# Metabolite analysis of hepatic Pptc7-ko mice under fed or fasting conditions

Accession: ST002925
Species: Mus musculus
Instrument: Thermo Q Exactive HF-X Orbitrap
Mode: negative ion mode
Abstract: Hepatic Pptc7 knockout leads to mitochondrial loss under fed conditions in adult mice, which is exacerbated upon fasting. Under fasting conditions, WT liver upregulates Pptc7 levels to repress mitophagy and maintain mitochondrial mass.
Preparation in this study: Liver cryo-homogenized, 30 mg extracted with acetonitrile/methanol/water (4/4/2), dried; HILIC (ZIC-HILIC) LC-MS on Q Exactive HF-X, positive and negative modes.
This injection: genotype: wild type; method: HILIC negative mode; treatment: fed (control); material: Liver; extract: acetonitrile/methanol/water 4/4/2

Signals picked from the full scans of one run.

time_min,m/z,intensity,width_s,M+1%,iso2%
8.06,154.933,4.9e5,8,-,-
8.07,117.018,2.4e6,5,4,-
8.07,145.061,1.7e6,4,-,-
8.07,602.345,8.6e5,3,35,-
8.07,187.097,5.9e5,4,-,-
8.08,286.912,3.1e6,6,-,-
8.08,209.934,2.3e6,5,-,-
8.08,232.924,2.2e6,5,-,-
8.08,96.921,1.9e6,7,-,-
8.08,288.909,1.4e6,6,-,-
8.08,211.930,8.7e5,8,16,-
8.08,212.928,6.6e5,5,-,-
8.09,556.319,1.5e6,3,-,-
8.09,74.024,7.7e5,33,-,-
8.09,233.030,5.8e5,49,-,-
8.09,139.896,4.8e5,6,-,-
8.10,119.946,4.6e6,11,-,-
8.10,258.055,4.2e6,2,-,-
8.10,261.055,3.6e6,2,-,-
8.10,135.894,3.5e6,3,-,-
8.10,84.950,3.2e6,2,-,-
8.10,508.341,2.8e6,3,27,-
8.10,191.019,2.8e6,3,-,-
8.10,145.013,2.4e6,4,-,-
8.10,554.302,2.0e6,3,27,25
8.10,138.859,2.0e6,8,-,-
8.10,256.059,2.0e6,2,-,-
8.10,335.135,1.9e6,2,-,-
8.10,121.943,1.5e6,11,-,-
8.10,256.077,1.4e6,2,-,-
8.10,85.028,1.3e6,4,-,-
8.10,137.891,1.3e6,3,-,-
8.10,303.072,1.2e6,2,-,-
8.10,260.150,1.1e6,2,-,-
8.10,101.023,1.1e6,6,-,-
8.10,317.051,1.1e6,3,-,-
8.10,224.067,1.1e6,2,-,-
8.10,137.986,1.1e6,3,-,-
8.10,189.861,1.0e6,2,-,-
8.10,506.325,9.6e5,3,30,-
8.10,258.075,9.1e5,3,-,-
8.10,294.032,7.1e5,2,-,-
8.10,115.003,6.9e5,5,-,-
8.10,191.858,6.9e5,2,-,-
8.10,219.044,6.6e5,3,-,-
8.10,166.017,6.5e5,10,-,-
8.10,147.029,5.4e5,5,-,-
8.10,188.092,5.1e5,2,-,-
8.10,163.907,5.0e5,11,-,-
8.10,130.014,4.8e5,2,-,-
8.11,254.080,4.3e6,2,-,-
8.11,153.868,2.7e6,3,-,-
8.11,580.362,2.6e6,3,36,-
8.11,155.865,1.7e6,3,-,-
8.11,83.013,1.6e6,3,-,-
8.11,135.970,1.6e6,25,-,-
8.11,228.009,1.6e6,5,-,-
8.11,201.801,1.4e6,2,-,-
8.11,146.081,1.3e6,2,-,-
8.11,88.039,1.2e6,10,-,-
8.11,124.987,1.1e6,5,-,-
8.11,226.774,9.2e5,2,-,-
8.11,96.969,6.9e5,3,-,-
8.11,94.029,6.0e5,3,-,-
8.11,227.215,5.9e5,3,-,-
8.11,211.986,5.1e5,8,-,-
8.12,171.831,4.5e6,3,-,-
8.12,281.099,2.5e6,4,-,-
8.12,190.859,2.4e6,2,-,-
8.12,192.856,1.6e6,3,-,-
8.12,94.980,1.6e6,3,-,-
8.12,173.828,1.1e6,3,-,-
8.12,130.991,7.9e5,6,-,-
8.12,158.870,5.6e5,3,-,-
8.12,187.860,4.9e5,3,-,-
8.13,235.953,3.5e6,32,-,-
8.13,504.309,3.4e6,3,24,-
8.13,223.798,2.4e6,7,12,51
8.13,221.800,1.8e6,8,-,-
8.13,116.928,8.7e5,11,-,-
8.13,283.078,6.6e5,4,-,-
8.13,568.362,6.5e5,3,-,-
8.13,292.944,5.0e5,7,-,-
8.14,530.302,3.8e6,4,27,30
8.14,103.039,2.4e6,6,7,-
8.14,619.289,1.0e6,3,27,-
8.14,190.035,6.4e5,8,-,-
8.14,636.349,1.9e6,3,40,-
8.14,255.018,1.8e6,31,-,-
8.14,253.031,1.8e6,11,-,-
8.14,552.331,1.4e6,3,26,-
8.14,557.321,1.3e6,3,-,-
8.14,158.938,1.2e6,12,-,-
8.14,171.027,1.2e6,10,-,-
8.14,537.331,9.6e5,3,31,-
8.14,540.331,7.5e5,3,22,-
8.15,127.896,2.6e6,24,-,-
8.15,599.320,9.8e5,3,30,-
8.15,162.982,5.3e5,32,-,-
8.16,155.873,2.6e6,49,-,-
8.16,214.832,1.8e6,37,-,-
8.16,212.834,1.6e6,34,-,-
8.16,216.830,6.8e5,36,-,-
8.16,141.048,5.6e5,10,-,-
8.17,140.907,2.5e6,4,-,-
8.17,88.969,1.2e6,4,-,-
8.17,89.077,6.6e5,6,-,-
8.18,201.113,1.6e6,5,11,-
8.18,141.046,6.5e5,10,-,-
8.19,167.931,1.5e6,56,-,-
8.19,130.050,8.2e5,12,-,-
8.19,79.956,7.3e5,4,-,-
8.20,246.074,2.7e6,5,12,-
8.20,157.871,1.5e6,43,-,-
8.20,98.948,1.1e6,9,-,-
8.20,147.044,1.1e6,6,-,-
8.20,290.945,7.8e5,11,-,-
8.20,174.001,6.6e5,14,-,-
8.20,571.289,6.0e5,3,28,-
8.20,169.928,5.6e5,16,-,-
8.21,249.049,5.0e5,5,-,-
8.21,322.061,4.8e5,6,-,-
8.23,91.029,1.2e6,72,-,-
8.23,124.001,1.1e6,21,-,-
8.27,146.907,3.3e6,35,4,45
8.27,149.944,5.4e5,11,-,-
8.28,116.933,3.2e6,34,-,-
8.28,110.975,2.9e6,4,-,-
8.28,147.946,1.1e6,34,-,-
8.28,103.039,1.1e6,29,-,-
8.28,203.868,7.9e5,26,-,-
8.28,205.867,7.0e5,15,-,-
8.29,237.008,1.0e6,58,-,-
8.29,524.299,8.0e5,4,31,-
8.29,140.986,7.7e5,5,-,-
8.29,374.245,5.1e5,35,-,-
8.31,117.018,5.8e5,6,-,-
8.32,98.948,1.0e6,12,-,-
8.36,140.907,1.7e6,6,-,-
8.36,141.123,1.1e6,6,-,-
8.36,146.849,7.3e5,6,-,-
8.37,99.008,1.7e6,11,-,-
8.37,116.971,1.1e6,46,-,-
8.37,120.037,8.9e5,90,-,-
8.38,288.076,1.6e6,6,8,-
8.38,226.075,1.5e6,3,-,-
8.38,187.097,1.5e6,3,10,-
8.38,283.164,1.0e6,3,15,-
8.38,215.064,9.2e5,6,8,-
8.38,210.931,8.9e5,7,-,-
8.38,272.099,8.6e5,6,16,13
8.38,188.045,6.6e5,4,-,-
8.38,294.093,6.0e5,6,-,-
8.38,130.956,5.6e5,6,-,-
8.38,131.084,5.2e5,5,-,-
8.39,245.012,4.8e5,3,-,-
8.40,119.946,1.4e6,7,-,-
8.40,111.008,1.2e6,39,-,-
8.40,171.066,4.9e5,4,-,-
8.45,140.985,7.3e5,11,-,-
8.46,116.024,2.1e6,37,-,-
8.46,313.931,1.7e6,58,-,-
8.47,98.948,8.5e5,14,-,-
8.48,79.956,2.7e6,4,-,-
8.48,111.946,1.2e6,4,-,-
8.49,124.006,2.4e6,4,-,-
8.49,167.012,7.6e5,3,-,-
8.49,197.963,5.8e5,39,-,-
8.50,119.946,1.0e6,4,-,-
8.50,145.061,7.5e5,6,-,-
8.50,514.284,7.0e5,6,28,-
8.50,166.017,7.0e5,6,-,-
8.52,218.103,7.9e5,4,-,-
8.53,292.176,6.1e5,5,19,-
8.53,285.085,1.5e6,5,13,-
8.53,148.906,1.1e6,15,-,-
8.54,296.617,1.8e6,3,33,-
8.54,594.241,7.2e5,3,28,-
8.54,116.050,5.5e5,5,-,-
8.54,256.019,5.4e5,30,-,-
8.55,282.084,1.7e6,5,11,-
8.56,131.034,8.8e5,4,-,-
8.57,135.970,1.1e6,41,-,-
8.58,212.090,4.6e6,6,8,-
8.58,127.896,1.9e6,13,-,-
8.58,288.076,1.2e6,5,10,-
8.58,140.984,7.3e5,5,-,-
8.58,215.064,6.3e5,6,-,-
8.58,272.099,5.2e5,5,23,-
8.59,140.907,1.4e6,6,-,-
8.59,129.990,8.2e5,5,-,-
8.59,130.182,6.4e5,6,-,-
8.60,85.003,1.1e6,14,-,-
8.61,141.123,1.4e6,4,-,-
8.61,147.079,7.6e5,4,-,-
8.61,158.988,5.8e5,69,-,-
8.62,235.973,2.9e6,37,-,-
8.62,234.975,9.4e5,59,-,-
8.62,146.849,7.0e5,7,-,-
8.65,134.046,1.0e6,31,-,-
8.66,148.906,8.6e5,4,-,-
8.68,184.009,7.5e5,57,-,-
8.69,143.990,3.4e6,61,-,-
8.69,79.956,1.7e6,5,-,-
8.69,119.946,1.4e6,12,-,-
8.69,166.017,1.0e6,3,-,-
8.69,140.986,9.3e5,9,-,-
8.69,167.012,9.1e5,3,-,-
8.69,152.001,7.3e5,3,-,-
8.69,111.946,6.7e5,5,-,-
8.69,162.939,5.2e5,15,-,-
8.70,99.008,9.9e5,3,-,-
8.71,127.000,2.7e6,37,-,-
8.71,148.906,8.1e5,3,-,-
8.76,283.028,2.3e6,39,-,-
8.76,305.023,1.6e6,44,8,-
8.76,127.896,1.4e6,9,-,-
8.76,147.962,6.2e5,56,-,-
8.76,199.037,5.9e5,6,-,-
8.76,387.026,4.9e5,34,-,-
8.77,124.006,1.5e6,2,-,-
8.79,103.039,1.0e6,6,-,-
8.80,120.037,8.5e5,6,-,-
8.81,141.047,8.3e5,12,-,-
8.81,148.906,7.8e5,7,-,-
8.81,189.040,6.2e5,4,-,-
8.82,129.018,1.0e6,6,-,-
8.83,116.933,1.2e6,21,-,-
8.85,124.006,1.3e6,5,-,-
8.85,85.003,1.2e6,13,-,-
8.85,141.124,9.0e5,5,-,-
8.86,99.008,1.2e6,13,-,-
8.86,87.044,6.9e5,5,-,-
8.86,365.031,5.7e5,30,-,-
8.87,230.046,1.9e6,6,9,-
8.87,103.039,1.0e6,4,-,-
8.87,306.033,6.5e5,5,-,-
8.88,244.067,1.2e6,13,-,-
8.88,141.126,6.2e5,7,-,-
8.89,148.906,7.6e5,5,-,-
8.91,181.071,3.5e6,14,7,-
8.92,245.043,4.8e5,12,-,-
8.93,272.062,1.0e6,12,11,-
8.93,217.048,1.0e6,12,-,-
8.94,203.022,2.3e6,60,-,-
8.94,381.009,1.1e6,34,-,-
8.95,79.956,1.5e6,4,-,-
8.95,129.018,1.2e6,20,-,-
8.96,127.896,1.1e6,7,-,-
8.98,218.006,2.5e6,62,-,-
8.99,85.003,1.0e6,5,-,-
9.01,124.006,3.5e6,5,-,-
9.01,220.995,8.6e5,59,-,-
9.01,167.012,8.1e5,5,-,-
9.01,224.962,7.8e5,5,-,-
9.01,166.017,6.9e5,4,-,-
9.01,152.001,5.7e5,4,-,-
9.02,75.008,2.1e6,8,-,-
9.03,148.906,6.7e5,6,-,-
9.04,202.026,1.9e6,58,-,-
9.04,99.008,9.4e5,3,-,-
9.05,127.896,9.4e5,14,-,-
9.05,174.992,5.2e5,66,-,-
9.06,116.024,1.8e6,3,-,-
9.06,134.046,8.8e5,4,9,-
9.06,141.046,8.0e5,13,-,-
9.06,111.008,6.8e5,6,-,-
9.06,158.938,5.0e5,29,-,-
9.07,85.003,1.1e6,23,-,-
9.07,99.008,9.7e5,6,-,-
9.07,103.039,9.2e5,2,-,-
9.08,79.956,3.1e6,3,-,-
9.08,111.946,1.9e6,4,-,-
9.08,124.006,1.5e6,3,-,-
9.09,140.908,1.8e6,5,-,-
9.09,141.126,7.7e5,8,-,-
9.11,116.024,1.7e6,22,-,-
9.12,141.123,1.3e6,4,-,-
9.13,114.935,1.6e6,6,-,-
9.13,146.081,1.2e6,5,-,-
9.14,301.056,4.8e5,4,-,-
9.15,84.950,1.3e6,15,-,-
9.15,103.039,9.5e5,5,-,-
9.15,131.034,8.7e5,5,-,-
9.17,90.027,8.3e5,9,-,-
9.18,84.950,1.5e6,5,-,-
9.18,116.034,8.3e5,9,-,-
9.20,99.008,8.9e5,6,-,-
9.21,108.995,3.0e6,3,-,-
9.21,140.907,1.3e6,3,-,-
9.21,111.008,6.5e5,16,-,-
9.22,124.006,2.2e6,6,-,-
9.22,87.008,1.6e6,8,-,-
9.22,95.013,1.2e6,5,-,-
9.22,145.061,6.8e5,6,-,-
9.22,289.060,5.9e5,4,-,-
9.22,83.013,7.5e5,6,-,-
9.22,187.108,5.9e5,5,-,-
9.24,75.008,2.6e6,6,3,-
9.24,198.074,1.8e6,7,7,-
9.24,204.087,1.7e6,5,11,-
9.24,274.061,1.5e6,6,9,-
9.24,140.908,1.3e6,3,-,-
9.24,114.935,1.0e6,4,-,-
9.24,88.969,5.4e5,14,-,-
9.25,176.092,3.6e6,5,7,-
9.25,255.072,1.6e6,5,6,-
9.25,79.956,1.4e6,4,-,-
9.25,269.088,1.1e6,14,-,-
9.25,258.083,9.0e5,5,-,-
9.25,72.016,6.1e5,16,-,-
9.26,217.082,4.9e5,3,-,-
9.26,130.086,1.4e6,20,-,-
9.26,129.018,1.3e6,7,-,-
9.26,120.037,1.1e6,28,-,-
9.27,166.017,8.8e5,5,-,-
9.27,83.013,8.2e5,3,-,-
9.27,181.059,6.1e5,14,-,-
9.27,286.060,5.8e5,4,-,-
9.27,98.024,5.7e5,9,-,-
9.27,152.001,4.8e5,6,-,-
9.28,152.995,2.0e6,4,-,-
9.28,165.033,1.7e6,6,-,-
9.28,84.950,1.3e6,9,-,-
9.30,114.935,8.7e5,3,-,-
9.30,214.828,6.0e5,14,-,-
9.30,225.061,5.3e5,15,-,-
9.31,308.099,3.1e6,4,11,-
9.31,87.008,2.2e6,14,-,-
9.31,149.045,2.1e6,14,6,-
9.31,367.105,1.7e6,10,16,-
9.31,374.992,1.2e6,44,-,-
9.31,90.027,1.2e6,21,-,-
9.31,359.015,1.1e6,44,21,-
9.31,99.008,9.3e5,7,-,-
9.31,222.061,8.9e5,16,-,-
9.31,102.027,7.3e5,18,-,-
9.31,321.080,7.1e5,19,13,-
9.31,196.061,5.1e5,5,-,-
9.32,125.023,1.5e6,19,-,-
9.32,222.134,1.3e6,7,-,-
9.32,97.028,5.3e5,17,-,-
9.33,131.034,3.0e6,17,6,-
9.33,108.995,1.9e6,3,-,-
9.33,95.013,1.6e6,12,11,-
9.34,162.048,1.2e6,17,-,-
9.34,178.900,5.8e5,14,-,-
9.35,204.087,1.2e6,4,11,-
9.37,103.039,1.0e6,24,-,-
9.39,146.045,3.1e6,3,6,-
9.40,360.130,4.0e6,5,18,3
9.40,239.096,6.9e5,30,-,-
9.40,338.056,5.6e5,5,-,-
9.41,308.099,1.6e6,4,-,-
9.41,84.950,1.4e6,4,-,-
9.41,262.069,1.3e6,5,10,-
9.41,166.017,1.1e6,2,-,-
9.41,152.995,1.0e6,3,-,-
9.41,219.977,7.5e5,54,-,-
9.41,124.006,7.3e5,2,-,-
9.41,337.044,7.2e5,5,-,-
9.41,152.001,4.8e5,2,-,-
9.43,112.985,1.7e6,3,-,-
9.44,120.037,9.7e5,11,-,-
9.45,114.935,1.3e6,8,-,-
9.45,99.008,1.1e6,4,-,-
9.45,85.003,8.2e5,8,-,-
9.47,269.075,7.2e5,5,-,-
9.47,145.061,5.9e5,6,-,-
9.48,99.008,1.2e6,2,-,-
9.48,128.071,7.4e5,3,-,-
9.49,111.019,7.3e5,16,-,-
9.49,226.012,5.9e5,27,-,-
9.50,166.017,1.2e6,3,-,-
9.50,79.956,6.7e5,5,-,-
9.52,99.008,1.4e6,4,-,-
9.53,140.985,7.8e5,10,-,-
9.53,119.946,7.7e5,25,-,-
9.56,145.013,1.7e6,12,7,-
9.56,116.024,1.7e6,39,-,-
9.56,111.008,1.0e6,12,-,-
9.56,148.969,6.5e5,18,-,-
9.56,105.018,6.1e5,11,-,-
9.56,190.071,5.9e5,5,-,-
9.57,141.126,5.9e5,13,-,-
9.58,140.986,7.4e5,4,-,-
9.59,114.935,2.4e6,12,3,46
9.59,216.098,8.7e5,5,-,-
9.60,120.037,8.7e5,24,-,-
9.61,103.039,7.4e5,12,-,-
9.61,295.140,5.8e5,4,-,-
9.62,173.056,1.7e6,5,-,-
9.63,140.908,1.5e6,16,-,-
9.63,141.123,9.8e5,15,-,-
9.63,167.931,9.7e5,20,-,-
9.63,141.047,5.6e5,3,-,-
9.64,196.072,2.4e6,6,9,-
9.64,370.868,9.9e5,18,24,17
9.64,391.908,9.7e5,20,-,-
9.64,254.961,6.0e5,45,-,-
